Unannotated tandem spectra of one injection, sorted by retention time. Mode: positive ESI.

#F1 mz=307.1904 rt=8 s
peaks = {120.979: 100, 212.976: 44, 56.904: 15, 98.976: 13, 109.115: 11, 95.078: 11, 149.132: 11, 163.091: 8, 193.031: 8, 249.292: 8, 101.008: 7, 289.101: 7, 145.036: 6, 164.896: 6, 113.027: 6, 68.937: 6, 97.090: 6, 83.051: 6, 133.104: 6, 111.143: 5, 190.845: 5, 233.123: 5}

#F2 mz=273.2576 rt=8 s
peaks = {255.230: 100, 175.024: 81, 56.959: 70, 68.972: 43, 71.017: 41, 95.122: 39, 107.128: 38, 227.073: 38, 123.115: 37, 217.124: 33, 133.175: 33, 109.082: 31, 145.033: 30, 121.067: 26, 203.188: 26, 146.983: 26, 111.069: 25, 151.134: 24, 173.195: 24, 186.880: 23, 215.113: 21, 159.079: 21}

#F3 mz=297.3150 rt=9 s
peaks = {228.053: 100, 226.100: 35, 226.910: 34, 283.988: 30, 91.040: 25, 97.071: 22, 72.929: 19, 74.015: 19, 98.973: 16, 86.123: 13, 181.982: 13, 225.171: 13, 56.966: 12, 153.143: 10, 281.870: 10, 69.057: 10, 82.010: 8, 87.961: 8, 229.063: 8, 235.042: 7, 229.845: 7, 71.014: 6}

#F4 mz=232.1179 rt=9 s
peaks = {163.108: 100, 191.113: 95, 121.028: 80, 177.037: 58, 215.042: 55, 81.040: 52, 173.032: 50, 149.064: 48, 159.024: 48, 95.117: 46, 107.105: 46, 68.879: 45, 105.125: 42, 205.209: 38, 151.056: 38, 119.116: 35, 54.957: 35, 218.962: 34, 135.023: 30, 132.885: 30, 171.154: 24, 174.971: 24}

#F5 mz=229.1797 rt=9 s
peaks = {100.061: 100, 108.017: 47, 69.081: 25, 54.975: 14, 114.036: 12, 115.001: 11, 83.039: 8, 151.012: 7, 88.087: 7, 56.975: 6, 95.018: 6, 101.044: 5, 73.026: 5, 81.015: 5, 111.054: 4, 128.981: 4, 71.003: 4, 109.053: 4, 142.107: 3, 133.070: 3, 98.855: 3, 171.036: 3}

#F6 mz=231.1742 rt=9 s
peaks = {121.055: 100, 157.056: 86, 175.013: 81, 82.891: 56, 147.066: 55, 81.085: 54, 213.087: 54, 185.038: 53, 56.922: 49, 97.114: 48, 128.973: 47, 68.969: 46, 100.985: 42, 135.061: 38, 109.106: 36, 171.104: 36, 189.093: 33, 111.084: 30, 95.022: 28, 107.072: 26, 70.004: 25, 148.973: 23}

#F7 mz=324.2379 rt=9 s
peaks = {101.026: 100, 271.023: 40, 110.942: 37, 133.100: 33, 200.845: 31, 239.951: 31, 99.093: 31, 189.077: 30, 56.984: 28, 194.873: 27, 307.152: 26, 185.001: 26, 235.063: 25, 306.345: 24, 89.080: 23, 145.144: 23, 54.948: 23, 73.086: 22, 112.994: 22, 236.040: 22, 211.796: 22, 131.013: 20}

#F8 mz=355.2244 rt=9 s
peaks = {90.996: 100, 285.018: 86, 73.035: 42, 303.005: 31, 269.006: 12, 286.977: 4, 339.188: 3, 92.991: 2, 267.003: 2, 66.938: 2}

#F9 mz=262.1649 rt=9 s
peaks = {217.145: 100, 57.081: 83, 123.127: 65, 81.052: 59, 95.087: 54, 161.155: 52, 136.935: 52, 113.001: 51, 163.037: 46, 245.234: 44, 218.835: 43, 144.984: 41, 149.073: 37, 68.972: 33, 84.914: 31, 97.107: 31, 214.793: 28, 189.185: 26, 175.026: 26, 207.120: 26, 151.088: 24, 107.003: 24}

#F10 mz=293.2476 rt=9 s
peaks = {101.085: 100, 149.016: 23, 59.009: 17, 123.123: 11, 56.955: 8, 109.074: 7, 68.948: 6, 85.068: 6, 195.113: 6, 101.903: 6, 202.114: 5, 80.947: 5, 42.909: 5, 167.151: 5, 233.214: 4, 145.144: 4, 219.117: 4, 97.134: 4, 70.979: 4, 131.170: 4, 159.062: 4, 275.180: 3}

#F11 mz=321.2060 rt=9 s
peaks = {99.041: 100, 57.023: 21, 121.044: 19, 68.987: 15, 303.096: 14, 74.949: 12, 148.959: 11, 122.961: 10, 171.163: 10, 152.902: 8, 222.857: 8, 94.963: 7, 183.179: 7, 163.043: 6, 147.123: 6, 275.257: 6, 135.042: 5, 101.113: 5, 227.068: 5, 143.153: 5, 81.008: 4, 259.145: 4}

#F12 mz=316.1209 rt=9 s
peaks = {56.935: 100, 54.930: 91, 92.100: 82, 91.065: 73, 81.006: 65, 140.087: 56, 204.058: 44, 226.039: 42, 121.847: 42, 139.160: 42, 298.024: 42, 228.193: 40, 69.070: 39, 215.928: 39, 121.157: 35, 184.969: 35, 262.890: 35, 203.043: 34, 93.007: 33, 149.017: 33, 149.812: 31, 81.889: 28}

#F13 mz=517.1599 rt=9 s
peaks = {221.024: 100, 239.129: 65, 225.152: 65, 299.001: 11, 149.047: 10, 238.784: 10, 295.251: 9, 358.809: 9, 227.024: 8, 163.938: 8, 353.149: 7, 193.162: 7, 470.997: 6, 133.076: 6, 358.327: 6, 355.386: 6, 317.874: 5, 464.183: 5, 191.008: 5, 449.422: 5, 272.322: 5, 456.917: 5}

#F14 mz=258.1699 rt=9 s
peaks = {158.950: 100, 215.136: 59, 213.057: 59, 101.024: 57, 128.960: 47, 111.027: 46, 214.828: 45, 99.066: 41, 56.993: 38, 241.057: 35, 182.908: 34, 134.983: 34, 175.033: 32, 83.027: 25, 156.957: 25, 133.136: 24, 71.102: 21, 86.047: 20, 187.069: 20, 129.963: 19, 96.961: 19, 94.975: 18}

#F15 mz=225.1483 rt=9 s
peaks = {81.042: 100, 105.024: 78, 79.097: 41, 146.974: 11, 209.000: 11, 69.064: 9, 57.007: 8, 95.053: 7, 99.057: 7, 197.112: 7, 210.970: 6, 206.992: 4, 109.133: 4, 151.021: 4, 93.037: 3, 165.025: 3, 107.030: 3, 111.125: 3, 83.065: 3, 97.098: 2}

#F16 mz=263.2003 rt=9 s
peaks = {161.058: 100, 162.908: 97, 95.016: 70, 245.056: 56, 144.921: 44, 81.042: 43, 235.077: 41, 215.121: 40, 216.809: 37, 218.860: 37, 120.865: 32, 219.170: 32, 57.086: 32, 151.102: 31, 71.084: 31, 110.979: 31, 132.949: 29, 112.983: 28, 176.888: 27, 109.106: 27, 148.949: 26, 217.904: 26}

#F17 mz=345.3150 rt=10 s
peaks = {221.926: 100, 204.100: 35, 109.048: 18, 146.992: 16, 247.200: 15, 57.012: 15, 111.084: 15, 176.973: 14, 299.162: 14, 54.923: 14, 328.213: 13, 85.063: 13, 152.950: 12, 286.978: 11, 245.187: 11, 326.983: 10, 227.077: 10, 123.100: 9, 70.960: 9, 267.066: 8, 202.091: 8, 191.026: 8}

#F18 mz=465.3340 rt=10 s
peaks = {362.929: 100, 179.026: 72, 363.361: 62, 449.189: 41, 362.109: 29, 361.255: 23, 431.033: 23, 56.962: 20, 360.003: 18, 395.852: 18, 360.830: 17, 405.843: 14, 168.961: 14, 132.882: 14, 345.918: 14, 72.939: 13, 363.674: 13, 432.438: 13, 433.233: 12, 95.052: 11, 420.166: 11, 420.842: 11}

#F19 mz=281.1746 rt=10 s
peaks = {265.036: 100, 73.070: 89, 266.771: 78, 57.051: 76, 267.121: 75, 150.934: 47, 95.024: 34, 149.950: 32, 71.011: 28, 148.892: 25, 83.033: 24, 109.104: 21, 81.085: 17, 225.120: 14, 123.082: 14, 263.043: 12, 127.026: 12, 68.921: 12, 135.102: 12, 66.955: 12, 132.988: 11, 239.178: 10}

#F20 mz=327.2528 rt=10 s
peaks = {98.997: 100, 233.046: 26, 174.980: 13, 153.107: 13, 250.864: 8, 94.985: 7, 229.135: 7, 309.040: 6, 56.974: 6, 228.005: 4, 251.215: 4, 113.060: 3, 215.037: 3, 137.034: 3, 85.058: 3, 152.000: 3, 121.016: 3, 168.983: 2, 66.990: 2, 299.065: 2}

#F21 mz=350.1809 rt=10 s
peaks = {147.144: 100, 148.119: 45, 57.035: 34, 71.064: 30, 143.014: 29, 208.920: 26, 181.224: 22, 253.144: 20, 135.115: 20, 133.016: 15, 191.067: 15, 149.010: 14, 153.098: 14, 81.011: 13, 331.912: 13, 228.776: 13, 226.081: 12, 230.216: 12, 297.009: 12, 118.916: 11, 243.243: 11, 214.211: 11}

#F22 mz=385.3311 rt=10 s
peaks = {225.050: 100, 239.036: 48, 221.098: 39, 299.023: 25, 149.078: 19, 167.020: 17, 227.052: 15, 99.028: 14, 73.044: 14, 91.065: 14, 295.058: 13, 281.090: 4, 313.232: 4, 159.968: 3, 244.066: 2}

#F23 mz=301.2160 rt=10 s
peaks = {241.960: 100, 282.945: 73, 255.172: 70, 112.949: 63, 283.320: 61, 98.929: 43, 55.028: 41, 95.045: 35, 108.975: 33, 69.036: 32, 84.985: 31, 254.763: 29, 272.988: 28, 216.243: 27, 265.045: 26, 57.039: 25, 211.186: 25, 259.917: 23, 173.016: 22, 131.068: 22, 214.933: 21, 210.799: 19}

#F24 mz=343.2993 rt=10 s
peaks = {162.989: 100, 91.032: 59, 73.037: 56, 99.032: 42, 219.886: 40, 326.823: 37, 201.913: 27, 220.231: 23, 68.953: 22, 82.936: 20, 217.017: 19, 202.222: 19, 100.929: 18, 56.914: 18, 324.944: 18, 84.993: 16, 55.036: 13, 73.963: 12, 203.126: 11, 115.006: 11, 247.020: 11, 95.106: 11}

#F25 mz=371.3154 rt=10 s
peaks = {286.994: 100, 91.012: 61, 356.910: 33, 284.971: 31, 355.078: 29, 129.112: 27, 93.011: 24, 110.974: 22, 146.977: 20, 74.926: 18, 57.027: 17, 129.879: 17, 73.939: 16, 271.041: 15, 149.022: 14, 112.117: 13, 301.036: 11, 101.063: 11, 285.964: 9, 71.015: 8, 150.066: 8, 298.903: 8}

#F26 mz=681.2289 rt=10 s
peaks = {149.047: 100, 238.912: 66, 225.108: 46, 299.011: 41, 532.982: 33, 220.869: 32, 647.355: 29, 501.000: 28, 91.000: 23, 524.620: 22, 242.979: 22, 239.283: 21, 227.139: 20, 450.047: 20, 286.165: 19, 584.862: 18, 540.633: 17, 438.863: 17, 526.378: 16, 237.730: 16, 562.543: 15, 280.961: 15}

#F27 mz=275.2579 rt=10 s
peaks = {257.153: 100, 135.072: 54, 56.965: 52, 123.052: 42, 95.106: 33, 80.909: 25, 89.000: 24, 71.070: 24, 187.073: 23, 214.880: 22, 66.915: 22, 155.157: 22, 107.040: 21, 84.937: 20, 136.997: 20, 97.105: 20, 219.129: 19, 120.968: 19, 205.253: 18, 217.053: 18, 201.051: 17, 55.027: 17}

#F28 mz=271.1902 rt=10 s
peaks = {142.103: 100, 159.052: 97, 228.977: 68, 83.034: 61, 69.025: 60, 252.941: 57, 108.990: 53, 56.990: 52, 201.153: 43, 94.988: 41, 215.183: 41, 133.034: 41, 214.873: 40, 81.080: 35, 165.051: 34, 85.059: 33, 54.927: 32, 100.952: 31, 103.060: 30, 97.129: 30, 71.040: 30, 98.982: 28}

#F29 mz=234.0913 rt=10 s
peaks = {217.116: 100, 173.013: 85, 155.072: 80, 111.073: 65, 100.993: 18, 199.050: 17, 89.034: 15, 129.073: 15, 54.992: 12, 70.965: 8, 206.020: 8, 57.067: 8, 98.967: 7, 146.982: 7, 83.016: 6, 216.029: 5, 92.920: 5, 84.940: 4, 104.956: 3, 87.099: 3, 117.074: 3, 106.923: 3}

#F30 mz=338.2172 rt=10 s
peaks = {101.056: 100, 111.134: 20, 171.118: 18, 88.077: 17, 215.088: 17, 303.126: 14, 264.915: 14, 56.954: 13, 151.190: 12, 310.211: 11, 219.179: 11, 123.062: 11, 114.850: 10, 68.927: 9, 162.988: 9, 241.859: 8, 256.011: 8, 158.029: 8, 195.074: 8, 217.988: 7, 169.154: 7, 208.903: 7}

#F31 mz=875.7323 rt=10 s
peaks = {449.438: 100, 649.626: 14, 718.984: 12, 90.936: 12, 160.965: 12, 210.028: 11, 316.962: 10, 679.696: 10, 633.522: 9, 788.951: 9, 695.062: 8, 639.730: 8, 107.972: 8, 689.164: 8, 223.043: 8, 140.861: 8, 358.333: 7, 681.544: 7, 744.209: 7, 701.651: 7, 732.648: 7, 671.884: 7}

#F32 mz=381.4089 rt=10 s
peaks = {245.123: 100, 345.043: 99, 85.078: 73, 362.992: 65, 270.062: 64, 83.113: 62, 161.034: 62, 108.935: 61, 363.447: 56, 268.987: 49, 177.151: 45, 265.292: 44, 320.791: 39, 267.241: 39, 169.094: 38, 280.862: 33, 342.345: 33, 208.786: 30, 164.901: 30, 129.006: 30, 234.916: 27, 335.112: 26}

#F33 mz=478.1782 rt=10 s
peaks = {300.921: 100, 371.107: 84, 225.059: 74, 241.069: 69, 239.077: 63, 221.080: 62, 223.051: 55, 227.066: 53, 148.964: 50, 297.039: 49, 299.061: 44, 167.005: 41, 295.177: 27, 240.094: 25, 315.039: 25, 169.028: 21, 225.947: 21, 150.955: 19, 222.036: 16, 299.952: 16, 355.117: 16, 91.028: 15}

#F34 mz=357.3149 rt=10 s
peaks = {287.035: 100, 72.918: 60, 91.030: 40, 93.032: 21, 283.287: 18, 56.973: 17, 98.975: 17, 85.023: 14, 286.212: 12, 284.841: 12, 95.071: 10, 74.989: 9, 92.022: 8, 111.109: 8, 231.070: 8, 177.028: 7, 269.315: 7, 101.090: 7, 339.051: 7, 71.012: 7, 259.038: 6, 341.168: 6}

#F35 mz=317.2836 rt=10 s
peaks = {271.208: 100, 97.013: 97, 82.987: 77, 299.276: 75, 135.144: 75, 160.967: 70, 95.039: 68, 203.136: 63, 81.043: 61, 141.036: 60, 110.961: 58, 158.921: 57, 122.009: 56, 173.117: 55, 187.172: 50, 228.204: 50, 227.043: 46, 92.985: 44, 179.167: 42, 224.965: 41, 149.056: 39, 100.949: 38}

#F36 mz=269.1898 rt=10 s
peaks = {99.014: 100, 54.995: 32, 57.004: 8, 81.017: 6, 69.051: 4, 83.097: 3, 97.099: 3, 70.922: 3, 108.964: 2, 250.988: 2, 153.051: 2, 213.160: 2}

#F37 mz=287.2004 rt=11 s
peaks = {98.955: 100, 69.057: 35, 270.830: 19, 56.959: 18, 124.898: 14, 217.923: 13, 73.014: 13, 112.925: 12, 62.892: 12, 224.895: 12, 269.221: 12, 213.202: 10, 160.858: 10, 229.188: 10, 147.144: 10, 203.188: 10, 159.058: 10, 185.162: 8, 97.118: 8, 172.133: 7, 107.116: 7, 64.950: 7}

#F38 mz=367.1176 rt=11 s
peaks = {244.071: 100, 85.034: 30, 225.832: 29, 58.907: 20, 56.937: 17, 226.223: 12, 349.297: 8, 269.008: 8, 201.049: 8, 190.966: 6, 167.197: 6, 323.058: 6, 311.106: 5, 176.909: 5, 64.897: 5, 127.101: 5, 288.938: 4, 185.024: 4, 308.727: 4, 227.962: 4, 99.073: 4, 155.144: 4}

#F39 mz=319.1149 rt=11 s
peaks = {98.897: 100, 120.966: 31, 225.105: 20, 113.002: 18, 301.281: 16, 123.162: 13, 113.966: 12, 150.994: 11, 137.180: 10, 217.183: 10, 109.134: 9, 262.916: 9, 152.949: 8, 57.025: 8, 149.182: 8, 241.260: 8, 273.142: 8, 165.071: 8, 156.953: 7, 188.910: 7, 190.970: 7, 134.986: 7}

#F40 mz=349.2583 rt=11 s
peaks = {146.938: 100, 56.937: 23, 149.053: 17, 229.074: 14, 85.028: 11, 95.033: 10, 189.059: 8, 288.891: 8, 112.848: 8, 179.105: 8, 59.019: 7, 137.098: 7, 99.089: 7, 203.144: 5, 118.930: 5, 172.963: 5, 250.989: 4, 68.883: 4, 331.128: 4, 135.009: 4, 123.135: 4, 139.137: 4}

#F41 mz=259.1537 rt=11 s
peaks = {158.818: 100, 214.996: 94, 111.066: 73, 213.121: 67, 175.106: 55, 57.009: 47, 95.064: 42, 54.901: 40, 146.961: 35, 100.999: 34, 123.043: 29, 129.098: 29, 72.943: 29, 69.031: 27, 149.129: 27, 240.985: 25, 107.026: 25, 189.135: 24, 117.072: 24, 156.919: 23, 199.041: 22, 45.008: 20}

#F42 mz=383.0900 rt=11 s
peaks = {241.780: 100, 216.059: 53, 326.952: 52, 365.183: 47, 69.102: 45, 327.345: 44, 242.220: 36, 108.982: 35, 239.185: 34, 146.983: 34, 281.288: 32, 126.045: 30, 219.271: 25, 260.050: 25, 356.705: 24, 247.272: 22, 295.069: 22, 265.307: 21, 212.226: 20, 334.087: 19, 310.808: 19, 97.109: 18}

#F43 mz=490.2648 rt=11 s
peaks = {98.965: 100, 419.913: 28, 420.333: 19, 402.147: 18, 374.809: 15, 472.966: 11, 282.325: 11, 437.112: 11, 295.337: 9, 472.188: 9, 124.084: 9, 427.710: 8, 314.132: 8, 225.072: 8, 238.044: 8, 327.077: 7, 157.021: 7, 454.134: 7, 182.794: 7, 289.262: 7, 166.939: 7, 329.029: 6}

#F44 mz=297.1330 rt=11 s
peaks = {228.162: 100, 226.880: 80, 99.080: 76, 227.830: 65, 226.123: 64, 284.101: 42, 90.976: 41, 80.996: 30, 282.090: 30, 57.082: 28, 72.979: 27, 251.913: 24, 68.969: 23, 229.892: 22, 228.791: 20, 225.025: 20, 281.764: 19, 74.098: 14, 70.976: 13, 182.114: 12, 179.089: 11, 267.723: 11}

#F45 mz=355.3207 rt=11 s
peaks = {284.987: 100, 72.972: 67, 91.076: 58, 268.953: 16, 84.989: 3, 57.009: 3, 303.067: 3, 109.054: 2, 97.055: 2, 198.956: 2}

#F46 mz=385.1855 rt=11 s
peaks = {226.013: 100, 225.078: 91, 222.082: 47, 240.030: 45, 239.060: 41, 299.981: 29, 220.961: 23, 296.097: 23, 91.074: 22, 72.978: 22, 149.030: 21, 227.015: 14, 166.994: 12, 149.989: 11, 168.113: 11, 299.147: 11, 227.964: 9, 74.016: 7, 245.007: 6, 99.090: 5, 219.077: 4, 281.129: 4}

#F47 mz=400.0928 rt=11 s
peaks = {101.072: 100, 258.997: 98, 199.060: 81, 129.103: 49, 147.144: 45, 300.064: 42, 57.010: 42, 237.047: 37, 83.077: 35, 213.115: 34, 86.029: 26, 107.075: 23, 142.967: 23, 87.971: 23, 129.956: 23, 183.136: 22, 227.260: 21, 199.828: 21, 166.885: 19, 54.987: 18, 185.125: 17, 240.932: 17}

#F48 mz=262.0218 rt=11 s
peaks = {99.102: 100, 159.944: 66, 216.150: 58, 138.899: 45, 110.966: 42, 215.752: 42, 203.998: 34, 112.036: 31, 148.068: 28, 184.993: 27, 244.145: 27, 203.180: 24, 180.154: 24, 141.988: 23, 189.910: 23, 160.954: 22, 169.010: 21, 96.929: 21, 119.072: 20, 128.937: 18, 109.085: 18, 101.121: 17}

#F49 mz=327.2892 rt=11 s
peaks = {98.917: 100, 233.034: 32, 175.004: 13, 152.826: 12, 251.016: 10, 57.018: 10, 95.072: 7, 153.132: 7, 84.999: 6, 228.041: 6, 215.047: 5, 152.074: 5, 170.968: 4, 67.030: 4, 308.988: 3, 121.112: 3, 136.871: 3, 189.188: 3, 123.095: 3, 147.100: 3, 212.899: 2, 269.179: 2}

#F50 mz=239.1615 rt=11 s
peaks = {221.952: 100, 91.036: 43, 72.923: 33, 158.121: 24, 92.021: 23, 42.933: 16, 74.047: 12, 184.055: 12, 57.046: 11, 133.086: 9, 105.997: 9, 154.115: 8, 212.103: 8, 110.970: 8, 109.005: 8, 182.130: 8, 187.824: 7, 88.963: 7, 156.067: 7, 120.126: 7, 219.866: 6, 136.819: 6}

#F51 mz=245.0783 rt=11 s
peaks = {163.050: 100, 160.973: 80, 144.952: 67, 83.045: 61, 54.949: 59, 203.950: 52, 98.971: 40, 216.883: 36, 222.021: 33, 189.216: 33, 214.923: 26, 219.029: 26, 81.114: 24, 86.052: 24, 121.074: 23, 84.013: 22, 111.048: 22, 56.910: 20, 179.152: 20, 171.009: 20, 175.141: 16, 203.185: 16}

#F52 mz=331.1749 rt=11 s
peaks = {148.981: 100, 99.036: 29, 223.066: 23, 108.106: 15, 113.041: 14, 166.137: 10, 171.212: 9, 105.026: 9, 100.000: 8, 109.108: 8, 225.167: 7, 272.109: 7, 94.880: 7, 242.005: 6, 74.059: 6, 167.091: 6, 101.044: 6, 227.102: 5, 228.803: 5, 96.944: 5, 54.938: 5, 116.900: 5}

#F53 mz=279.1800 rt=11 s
peaks = {149.887: 100, 148.964: 97, 57.060: 20, 57.950: 13, 101.079: 13, 207.036: 8, 87.013: 7, 59.921: 3, 58.890: 3, 214.973: 3, 96.951: 3, 113.013: 3, 167.935: 2, 220.100: 2, 69.036: 2, 148.015: 2}

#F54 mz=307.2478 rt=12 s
peaks = {120.974: 100, 213.033: 45, 148.917: 17, 133.000: 13, 58.901: 11, 70.986: 11, 94.913: 9, 99.011: 8, 189.132: 7, 271.079: 7, 122.922: 6, 162.819: 6, 96.936: 5, 234.197: 5, 278.983: 5, 232.924: 5, 99.971: 5, 56.930: 5, 54.976: 5, 187.026: 5, 289.005: 4, 253.057: 4}

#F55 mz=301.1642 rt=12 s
peaks = {282.978: 100, 113.085: 58, 133.052: 45, 241.867: 43, 260.029: 42, 242.186: 41, 211.026: 29, 70.951: 29, 173.080: 28, 216.147: 27, 284.838: 27, 228.945: 26, 257.152: 22, 87.011: 21, 255.078: 20, 83.050: 19, 237.141: 19, 266.328: 18, 171.059: 18, 98.899: 18, 56.928: 18, 156.869: 17}

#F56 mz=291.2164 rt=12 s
peaks = {101.027: 100, 58.947: 22, 57.031: 13, 148.999: 12, 123.144: 11, 201.095: 8, 275.238: 8, 111.014: 6, 167.112: 6, 147.021: 5, 136.957: 5, 135.066: 5, 205.161: 5, 95.040: 4, 93.050: 4, 221.177: 4, 195.236: 4, 171.150: 4, 127.048: 4, 209.198: 3, 181.203: 3, 237.261: 3}

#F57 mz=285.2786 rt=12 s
peaks = {56.905: 100, 269.973: 74, 219.044: 68, 71.034: 59, 162.801: 59, 144.959: 55, 68.980: 47, 85.113: 39, 135.002: 36, 163.187: 32, 268.133: 32, 215.030: 32, 143.947: 30, 262.779: 29, 83.081: 28, 152.957: 28, 86.950: 26, 143.128: 26, 251.174: 26, 258.136: 23, 94.985: 23, 172.987: 23}

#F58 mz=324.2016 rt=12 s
peaks = {58.946: 100, 115.027: 92, 87.035: 78, 101.008: 73, 211.958: 44, 282.329: 33, 266.154: 32, 306.029: 32, 97.112: 26, 223.191: 24, 264.179: 23, 289.224: 22, 107.143: 21, 206.073: 20, 69.076: 19, 265.085: 18, 218.155: 17, 218.840: 16, 56.987: 16, 88.053: 16, 225.914: 16, 141.874: 15}

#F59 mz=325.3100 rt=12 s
peaks = {57.010: 100, 95.040: 51, 109.095: 49, 83.111: 48, 97.022: 47, 71.089: 45, 69.060: 43, 201.145: 43, 151.118: 34, 297.317: 33, 90.975: 32, 187.037: 31, 58.936: 31, 123.150: 31, 85.076: 29, 228.840: 29, 265.023: 29, 110.965: 28, 100.978: 27, 226.992: 26, 307.089: 26, 193.064: 25}

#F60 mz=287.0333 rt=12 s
peaks = {98.990: 100, 111.152: 40, 68.927: 35, 54.971: 29, 161.861: 20, 269.080: 17, 162.978: 17, 81.075: 14, 96.967: 14, 161.078: 13, 125.098: 12, 199.127: 10, 72.984: 10, 117.071: 10, 66.917: 10, 146.987: 10, 175.073: 10, 246.042: 9, 270.860: 8, 62.971: 7, 82.997: 7, 133.026: 7}

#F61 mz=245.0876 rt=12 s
peaks = {162.981: 100, 144.910: 87, 221.975: 86, 54.905: 73, 160.860: 71, 98.968: 60, 204.029: 58, 84.102: 49, 178.911: 36, 217.077: 36, 170.982: 33, 82.937: 30, 120.999: 28, 55.890: 27, 175.080: 26, 81.091: 23, 111.077: 21, 227.238: 21, 72.924: 21, 95.071: 20, 135.111: 19, 158.896: 17}

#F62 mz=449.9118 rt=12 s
peaks = {98.974: 100, 208.935: 30, 354.859: 29, 211.092: 24, 415.065: 23, 320.908: 19, 322.977: 19, 222.818: 16, 90.956: 14, 213.031: 14, 363.231: 13, 160.947: 12, 407.964: 11, 432.838: 11, 414.242: 10, 73.040: 8, 119.027: 8, 285.186: 8, 355.238: 8, 338.119: 8, 339.883: 8, 393.925: 7}

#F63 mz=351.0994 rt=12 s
peaks = {101.107: 100, 57.013: 22, 228.125: 20, 58.929: 19, 333.380: 17, 231.021: 17, 193.807: 15, 83.070: 13, 309.237: 12, 315.100: 12, 210.853: 12, 221.051: 11, 111.077: 10, 290.085: 10, 196.956: 10, 260.907: 10, 164.079: 9, 151.040: 9, 242.261: 9, 307.928: 9, 225.971: 8, 207.126: 8}

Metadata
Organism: Homo sapiens
Acquired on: Orbitrap Eclipse
Study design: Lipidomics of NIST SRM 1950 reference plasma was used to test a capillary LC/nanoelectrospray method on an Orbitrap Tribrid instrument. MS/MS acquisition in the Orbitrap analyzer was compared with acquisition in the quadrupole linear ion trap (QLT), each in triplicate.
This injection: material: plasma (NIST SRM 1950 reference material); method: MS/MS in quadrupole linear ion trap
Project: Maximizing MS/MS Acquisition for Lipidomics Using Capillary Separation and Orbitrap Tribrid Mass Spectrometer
